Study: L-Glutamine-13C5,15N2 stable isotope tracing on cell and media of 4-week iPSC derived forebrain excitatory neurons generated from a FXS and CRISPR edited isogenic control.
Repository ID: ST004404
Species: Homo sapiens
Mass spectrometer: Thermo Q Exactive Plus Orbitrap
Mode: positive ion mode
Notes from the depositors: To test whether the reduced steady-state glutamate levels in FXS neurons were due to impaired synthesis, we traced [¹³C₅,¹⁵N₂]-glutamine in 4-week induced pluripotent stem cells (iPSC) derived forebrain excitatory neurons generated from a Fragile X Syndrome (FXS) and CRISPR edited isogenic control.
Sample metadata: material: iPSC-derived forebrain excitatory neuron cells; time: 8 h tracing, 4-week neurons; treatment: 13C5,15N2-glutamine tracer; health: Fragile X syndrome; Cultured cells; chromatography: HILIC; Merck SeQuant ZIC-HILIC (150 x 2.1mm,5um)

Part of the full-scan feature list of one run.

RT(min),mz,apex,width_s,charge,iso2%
6.89,88.076,4.7e6,38,-,-
6.89,111.092,2.1e6,13,-,-
6.89,130.159,2.0e6,10,-,-
6.89,115.123,1.5e6,39,-,-
6.89,100.112,1.1e6,89,-,-
6.91,104.071,2.7e6,9,-,-
6.96,127.087,1.5e6,11,-,-
6.96,114.092,1.1e6,158,-,-
6.98,122.081,3.0e7,11,1,-
6.98,104.071,2.9e6,11,1,-
6.98,86.097,2.0e6,14,-,-
6.98,162.105,1.7e6,7,-,-
7.00,83.061,1.2e6,43,-,-
7.03,162.112,3.1e8,13,1,1
7.03,74.097,8.3e6,29,-,-
7.03,148.043,1.4e6,11,-,-
7.05,88.076,4.8e6,7,-,-
7.05,256.119,2.3e6,13,1,-
7.10,224.113,2.1e6,14,1,-
7.10,206.103,1.3e6,39,1,-
7.12,131.118,5.3e6,11,-,-
7.12,116.071,2.9e6,21,-,-
7.12,97.076,1.1e6,20,1,-
7.15,113.108,4.3e6,10,-,-
7.15,210.017,1.3e6,11,1,-
7.17,188.035,1.0e7,11,1,5
7.17,149.027,4.6e6,13,1,4
7.20,166.053,3.9e7,11,1,5
7.20,74.097,7.9e6,11,-,-
7.20,147.113,4.5e6,13,-,-
7.20,130.159,2.1e6,30,-,-
7.22,115.087,1.1e6,41,-,-
7.24,113.108,4.5e6,6,-,-
7.27,74.097,8.4e6,34,-,-
7.27,277.083,1.8e6,10,1,-
7.29,255.101,4.8e7,9,1,4
7.29,350.088,2.4e6,10,1,3
7.31,132.102,3.6e6,10,-,-
7.31,122.081,1.3e6,30,-,-
7.34,328.106,1.9e7,10,1,4
7.34,168.077,6.8e6,9,1,-
7.34,113.108,3.9e6,7,-,-
7.34,214.091,1.2e6,19,-,-
7.36,310.095,4.5e6,11,1,4
7.43,264.108,4.0e7,10,1,1
7.43,246.097,5.7e6,10,1,-
7.46,212.095,2.5e7,26,1,-
7.48,284.134,4.1e7,16,1,2
7.48,113.108,4.5e6,18,-,-
7.48,111.092,2.3e6,31,-,-
7.48,139.123,1.2e6,161,-,-
7.50,116.071,2.9e6,6,-,-
7.50,306.116,2.4e6,9,1,-
7.50,127.087,1.1e6,17,-,-
7.53,88.076,4.3e6,10,-,-
7.55,304.100,3.3e7,10,1,2
7.55,171.113,3.1e6,21,-,-
7.55,320.074,2.4e6,10,1,5
7.58,174.087,2.5e6,17,1,-
7.58,313.086,1.1e6,13,1,-
7.60,282.118,9.2e7,21,1,1
7.60,132.102,4.7e6,23,-,-
7.60,116.071,3.0e6,13,-,-
7.60,86.097,2.1e6,44,-,-
7.60,104.071,1.4e6,38,-,-
7.62,261.088,4.6e6,14,1,6
7.62,171.113,3.8e6,25,-,-
7.65,74.061,1.9e7,6,-,-
7.65,102.055,1.5e7,4,-,-
7.65,391.101,1.1e7,18,1,4
7.65,203.053,5.1e6,17,1,-
7.65,162.076,3.7e6,17,1,-
7.65,144.066,1.5e6,35,1,-
7.65,407.076,1.2e6,14,1,-
7.67,234.077,1.1e7,16,1,4
7.67,234.097,6.3e6,10,1,-
7.67,357.132,4.5e6,11,1,-
7.67,244.098,4.1e6,18,1,-
7.67,88.076,3.8e6,6,-,-
7.67,252.108,3.6e6,11,1,-
7.67,194.102,3.0e6,31,-,-
7.67,390.105,2.9e6,17,-,-
7.67,379.114,2.5e6,11,1,5
7.67,118.087,2.3e6,44,-,-
7.67,180.087,2.3e6,30,-,-
7.67,250.051,1.2e6,23,-,-
7.69,131.118,4.0e6,31,-,-
7.69,176.092,1.4e6,44,-,-
7.69,235.094,1.2e6,10,-,-
7.72,217.062,2.7e7,10,1,4
7.72,233.036,3.4e6,11,1,11
7.72,235.072,2.1e6,10,1,-
7.72,258.088,2.1e6,10,-,-
7.74,120.066,1.6e8,11,1,1
7.74,102.055,3.1e7,10,1,1
7.74,195.080,1.4e7,11,1,6
7.74,121.069,7.1e6,11,1,-
7.74,314.138,1.5e6,8,-,-
7.74,213.090,1.4e6,11,-,-
7.74,84.045,1.3e6,11,-,-
7.74,161.092,1.3e6,14,-,-
7.76,74.061,2.9e7,10,1,-
7.79,280.119,2.0e7,17,1,-
7.79,232.098,3.0e6,17,-,-
7.79,116.071,2.4e6,35,-,-
7.79,157.080,2.1e6,4,-,-
7.79,214.074,1.3e6,17,-,-
7.81,316.140,4.5e8,20,1,2
7.81,298.129,4.7e7,18,1,2
7.81,315.137,9.8e6,21,-,-
7.81,315.143,6.0e6,20,-,-
7.81,309.129,4.1e6,20,1,-
7.81,310.126,2.1e6,20,-,-
7.83,72.081,2.8e6,38,-,-
7.86,113.108,3.7e6,10,-,-
7.86,316.121,2.8e6,20,-,-
7.88,132.077,7.5e7,11,1,-
7.88,106.087,2.9e6,16,-,-
7.88,86.097,1.9e6,130,-,-
7.91,258.110,8.1e6,13,1,-
7.91,83.061,3.4e6,8,-,-
7.91,297.057,1.6e6,14,-,-
7.91,115.089,1.1e6,17,-,-
7.93,90.055,4.0e6,11,-,-
7.93,284.080,3.2e6,20,-,-
7.93,95.061,2.7e6,18,1,-
7.93,178.059,1.7e6,17,-,-
7.95,156.077,2.7e8,16,1,1
7.95,136.077,6.6e6,7,-,-
7.95,165.051,1.3e6,28,-,-
7.98,110.072,7.3e7,16,1,-
7.98,162.097,5.5e6,16,-,-
7.98,386.146,3.9e6,11,1,-
7.98,283.042,3.2e6,10,1,12
7.98,157.074,3.1e6,16,-,-
7.98,196.098,2.7e6,10,-,-
7.98,93.045,2.3e6,14,-,-
7.98,316.125,1.8e6,17,-,-
7.98,198.097,1.7e6,16,-,-
7.98,178.074,1.7e6,8,-,-
8.00,338.122,2.6e7,23,1,2
8.00,318.129,1.4e7,16,1,2
8.00,348.070,9.9e6,11,1,-
8.00,130.050,1.6e6,4,-,-
8.00,156.071,1.5e6,17,-,-
8.02,354.096,2.6e6,23,-,-
8.02,111.056,1.9e6,35,-,-
8.05,89.055,1.1e8,6,-,-
8.05,135.060,8.5e6,6,-,-
8.05,107.079,7.4e6,6,-,-
8.05,138.068,2.6e6,6,-,-
8.07,413.213,8.6e6,10,1,-
8.12,134.057,1.4e6,16,-,-
8.12,154.098,1.2e6,16,-,-
8.12,133.060,1.2e6,17,-,-
8.14,136.064,7.0e8,13,1,1
8.14,89.055,1.9e8,6,-,-
8.14,135.061,1.8e7,14,-,-
8.14,130.050,8.6e6,16,1,7
8.14,135.067,7.9e6,16,1,12
8.14,74.097,6.9e6,17,-,-
8.14,147.076,6.3e6,14,1,21
8.14,107.066,3.9e6,16,-,-
8.14,148.074,3.5e6,17,-,-
8.14,88.052,3.4e6,17,-,-
8.14,88.058,2.5e6,14,-,-
8.14,131.047,2.4e6,14,-,-
8.14,84.045,1.9e6,16,-,-
8.14,152.093,1.9e6,16,-,-
8.14,180.103,1.3e6,14,-,-
8.16,154.087,8.6e8,16,1,1
8.16,177.090,6.1e7,16,1,1
8.16,153.084,2.3e7,16,-,-
8.16,153.090,1.9e7,16,1,7
8.16,107.079,1.7e7,11,-,-
8.16,251.160,3.3e6,13,1,-
8.16,146.092,2.7e6,13,-,-
8.16,152.081,1.6e6,16,-,-
8.16,129.068,1.1e6,7,-,-
8.19,89.055,1.7e8,13,-,-
8.19,136.069,4.7e6,14,-,-
8.19,130.082,1.9e6,14,-,-
8.19,329.137,1.6e6,18,1,-
8.19,176.087,1.6e6,13,-,-
8.19,91.071,1.5e6,16,-,-
8.19,136.053,1.5e6,14,-,-
8.21,154.082,5.0e6,16,-,-
8.21,136.060,4.0e6,11,-,-
8.21,136.071,1.8e6,11,-,-
8.23,250.092,1.2e6,14,-,-
8.23,89.052,1.1e6,8,-,-
8.26,131.118,4.6e7,20,1,-
8.26,290.084,3.6e6,13,-,-
8.26,268.103,3.0e6,17,-,-
8.26,158.046,1.4e6,23,-,-
8.28,88.076,4.9e6,38,-,-
8.28,113.108,4.8e6,25,-,-
8.28,158.059,2.4e6,21,-,-
8.31,176.069,1.9e7,23,-,-
8.31,365.105,6.9e6,14,1,3
8.31,136.076,2.4e6,9,-,-
8.31,111.092,2.1e6,48,-,-
8.31,192.043,1.8e6,18,-,-
8.33,74.097,8.7e6,14,-,-
8.38,88.076,4.8e6,7,-,-
8.38,116.071,2.2e6,4,-,-
8.38,198.051,1.7e6,16,-,-
8.40,178.059,3.8e6,29,-,-
8.40,132.121,2.1e6,9,-,-
8.40,267.097,2.1e6,11,-,-
8.40,118.087,1.9e6,9,-,-
8.40,130.159,1.8e6,58,-,-
8.40,120.045,1.4e6,10,1,-
8.42,116.071,2.2e6,6,-,-
8.45,157.080,3.6e6,9,-,-
8.45,104.071,1.1e6,20,1,-
8.47,111.092,2.2e6,11,-,-
8.54,156.077,8.2e7,6,1,-
8.54,234.077,5.1e6,32,1,5
8.54,250.051,1.9e6,33,1,-
8.57,110.072,2.0e7,17,-,-
8.57,116.071,2.1e6,10,-,-
8.59,106.050,8.2e6,11,1,-
8.59,118.061,5.7e6,10,1,-
8.59,76.040,1.1e6,11,-,-
8.64,74.097,1.0e7,20,-,-
8.64,72.081,3.0e6,79,-,-
8.64,118.087,1.6e6,74,-,-
8.64,130.159,1.6e6,10,-,-
8.64,150.014,1.3e6,17,-,-
8.64,100.113,1.1e6,14,-,-
8.66,113.108,4.8e6,35,-,-
8.66,116.071,2.2e6,9,-,-
8.69,184.073,8.0e6,13,1,1
8.74,220.082,1.1e6,17,1,-
8.83,74.097,8.4e6,10,-,-
8.93,132.102,2.6e6,16,-,-
8.95,156.077,1.8e7,25,-,-
8.95,123.041,1.5e6,73,-,-
9.10,74.097,9.2e6,9,1,-
9.14,74.097,1.0e7,10,1,-
9.14,113.108,4.9e6,7,-,-
9.14,131.118,3.6e6,14,-,-
9.14,130.159,1.6e6,16,-,-
9.17,111.092,2.6e6,81,-,-
9.24,113.108,4.6e6,7,-,-
9.24,110.072,4.4e6,30,-,-
9.24,115.123,1.7e6,88,-,-
9.27,241.031,5.1e6,12,1,8
9.27,116.071,2.0e6,6,-,-
9.27,263.013,1.2e6,12,-,-
9.29,132.102,2.5e6,16,-,-
9.31,88.076,5.0e6,9,-,-
9.36,113.108,4.7e6,6,-,-
9.36,114.092,1.1e6,19,-,-
9.39,309.166,9.4e6,13,1,2
9.39,331.148,8.7e6,12,1,2
9.39,291.155,2.4e6,13,1,-
9.39,347.121,1.5e6,12,1,7
9.41,74.097,1.1e7,10,-,-
9.43,104.107,7.2e6,6,-,-
9.53,113.108,4.6e6,14,-,-
9.55,88.076,4.9e6,12,-,-
9.55,116.071,2.0e6,9,-,-
9.60,104.107,1.9e8,6,1,-
9.70,104.107,2.1e8,11,1,-
9.70,144.048,2.3e6,7,-,-
9.72,131.118,4.0e6,43,-,-
9.75,72.081,2.4e6,14,-,-
9.75,123.041,1.7e6,24,1,-
9.82,105.111,7.3e6,7,-,-
9.82,114.092,1.2e6,19,-,-
9.84,118.087,1.4e6,17,-,-
9.89,267.107,1.9e6,27,1,-
9.89,359.154,1.7e6,14,1,-
9.94,337.172,1.1e8,14,1,2
9.96,265.112,4.7e7,29,1,-
9.96,74.097,1.1e7,37,-,-
9.96,144.048,5.4e6,27,1,-
9.96,88.076,5.4e6,29,-,-
9.96,113.108,4.9e6,26,-,-
9.96,175.119,2.9e6,13,1,-
9.96,471.219,2.9e6,14,1,5
9.96,72.081,2.3e6,6,-,-
9.96,114.092,1.5e6,38,-,-
9.98,122.072,1.3e7,29,1,-
10.01,309.166,2.9e7,13,1,2
10.01,291.155,4.9e6,13,1,2
10.01,100.113,1.1e6,9,-,-
10.03,331.148,4.8e6,16,1,2
10.03,84.081,1.2e6,16,1,-
10.08,74.097,9.7e6,9,-,-
10.08,156.077,4.3e6,6,-,-
10.08,118.087,1.3e6,152,-,-
10.10,100.113,1.1e6,7,-,-
10.13,112.087,1.5e6,29,1,-
10.18,74.097,9.6e6,12,-,-
10.25,442.147,1.4e6,12,1,4
10.30,413.213,1.0e7,28,1,-
10.35,100.113,1.0e6,13,-,-
10.37,113.108,4.9e6,41,-,-
10.37,115.123,1.6e6,68,-,-
10.42,74.097,9.7e6,17,-,-
10.42,131.118,3.2e6,33,-,-
10.47,88.076,5.3e6,7,-,-
10.51,123.041,1.6e6,13,-,-
10.54,156.077,4.8e6,22,-,-
10.54,123.056,1.7e6,144,-,-
10.61,123.055,1.9e6,7,-,-
10.61,110.072,1.4e6,25,-,-
10.61,114.092,1.1e6,9,-,-
10.64,131.118,2.4e6,6,-,-
10.73,132.102,2.1e6,17,-,-
10.73,267.173,1.4e6,20,-,-
10.80,123.055,2.0e6,10,-,-
10.83,88.076,5.2e6,26,-,-
10.83,113.108,4.6e6,30,-,-
10.85,222.116,5.9e6,27,1,-
10.90,74.097,8.7e6,6,-,-
10.90,114.092,1.1e6,12,-,-
10.92,156.077,3.4e6,17,-,-
10.95,309.165,1.3e7,16,1,2
10.95,413.213,1.5e6,36,1,-
11.00,74.097,9.0e6,6,-,-
11.00,331.147,1.7e6,19,1,-
11.00,115.123,1.3e6,7,-,-
11.04,131.118,3.0e6,36,-,-
11.14,115.123,1.5e6,16,-,-
11.16,74.097,1.0e7,16,-,-
11.19,128.954,1.1e6,20,-,-
11.26,115.123,1.4e6,25,-,-
11.26,114.092,1.1e6,17,-,-
11.48,123.055,1.9e6,17,-,-
11.48,114.092,1.2e6,33,-,-
11.50,74.097,1.1e7,12,-,-
11.50,116.071,2.5e6,129,-,-
11.57,131.118,3.2e6,20,-,-
11.65,74.097,1.0e7,17,-,-
11.70,123.055,2.0e6,13,-,-
11.74,131.118,3.1e6,17,-,-
11.89,74.097,1.0e7,16,-,-
11.96,132.102,1.8e6,65,-,-
11.98,113.108,4.6e6,7,-,-
11.98,123.041,1.9e6,84,1,-
12.01,131.118,3.4e6,9,-,-
12.03,128.954,1.3e6,30,-,-
12.06,123.055,2.1e6,13,-,-
12.08,72.081,2.7e6,129,-,-
12.11,113.108,5.0e6,7,-,-
12.11,131.118,3.8e6,6,-,-
12.11,137.071,2.0e6,9,1,-
12.11,114.092,1.9e6,19,-,-
12.11,130.159,1.7e6,108,-,-
12.23,273.142,1.9e6,22,1,-
12.23,139.123,1.1e6,134,-,-
12.30,72.081,3.1e6,13,-,-
12.32,113.108,5.2e6,13,-,-
12.35,147.113,8.4e6,6,-,-
12.35,88.076,6.4e6,87,-,-
12.35,130.086,4.7e6,6,-,-
12.35,114.092,2.2e6,34,-,-
12.35,130.159,1.8e6,9,-,-
12.37,131.118,3.8e6,16,-,-
12.37,111.092,2.9e6,167,-,-
12.37,234.134,2.0e6,27,1,-
12.37,215.139,1.2e6,30,1,-
12.37,129.102,1.1e6,9,-,-
12.37,198.113,1.1e6,29,1,-
12.39,251.160,8.7e7,29,1,1
12.39,233.150,6.0e6,27,1,1
12.39,72.081,3.5e6,30,-,-
12.39,115.123,1.9e6,43,-,-
12.39,87.092,1.4e6,123,1,-
12.39,139.123,1.2e6,34,-,-
12.42,74.097,1.6e7,30,1,-
12.42,462.248,2.7e6,16,1,3
12.44,147.113,6.0e7,7,-,-
12.47,128.071,1.4e6,7,-,-
12.49,130.086,4.8e7,7,1,-
12.51,131.118,3.9e6,9,-,-
12.54,147.113,9.1e7,14,1,-
12.54,84.081,2.2e7,9,-,-
12.54,156.077,1.8e6,30,-,-
12.56,212.095,1.5e7,32,1,5
12.56,113.108,5.2e6,6,-,-
12.56,413.213,4.6e6,23,1,4
12.56,129.102,4.0e6,22,-,-
12.56,191.103,3.2e6,19,1,-
12.56,191.077,2.9e6,26,-,-
12.56,358.200,2.6e6,20,1,-
12.56,169.095,1.5e6,17,1,-
12.58,131.090,3.6e6,14,1,-
12.58,123.055,2.4e6,30,-,-
12.58,128.071,2.1e6,7,-,-
12.58,368.221,1.1e6,20,1,-
12.63,84.081,2.3e7,20,1,-
12.68,128.071,2.3e6,16,1,-
12.70,131.118,3.8e6,10,-,-
12.80,74.097,1.3e7,13,-,-
12.82,123.055,2.4e6,14,-,-
